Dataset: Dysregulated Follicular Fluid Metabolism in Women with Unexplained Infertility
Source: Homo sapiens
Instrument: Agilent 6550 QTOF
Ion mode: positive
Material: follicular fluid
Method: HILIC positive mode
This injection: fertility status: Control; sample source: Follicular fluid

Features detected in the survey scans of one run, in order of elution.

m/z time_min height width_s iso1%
764.5318 0.96 6.6e4 15 48
707.4849 0.96 5.3e4 10 51
778.5470 0.96 4.9e4 10 51
304.2968 0.96 4.4e4 15 22
228.2658 0.96 3.3e4 19 -
332.3278 0.96 1.2e4 15 -
372.2403 0.96 1.0e4 15 -
326.3751 0.96 1.0e4 15 -
256.2968 0.96 8.8e3 15 -
540.5311 1.01 1.2e6 13 35
512.4999 1.01 9.5e5 9 34
663.4494 1.01 7.8e5 13 45
568.5620 1.01 4.0e5 9 37
685.4300 1.01 1.3e5 13 40
596.5923 1.01 1.2e5 18 36
484.4679 1.01 1.1e5 9 -
638.3031 1.01 7.5e4 9 -
430.2396 1.01 6.5e4 9 -
680.4744 1.01 4.8e4 13 -
713.4156 1.01 4.0e4 9 -
736.5357 1.01 3.4e4 13 48
594.5771 1.01 3.4e4 9 43
622.6073 1.01 3.1e4 9 -
874.7766 1.01 3.0e4 9 53
872.7621 1.01 2.9e4 9 -
456.4363 1.01 2.5e4 9 -
607.3854 1.01 2.3e4 22 -
624.6221 1.01 2.3e4 11 -
701.4035 1.01 1.7e4 10 -
531.4016 1.01 1.7e4 10 -
900.7900 1.01 1.5e4 11 -
149.0216 1.01 1.5e4 10 -
721.5028 1.01 1.4e4 10 -
537.3892 1.01 1.3e4 10 -
358.2243 1.01 1.0e4 10 -
609.2767 1.07 6.0e6 11 36
338.3389 1.07 4.6e5 11 20
599.3856 1.07 2.8e5 8 30
352.3176 1.07 1.9e5 8 20
374.2995 1.07 1.7e5 8 22
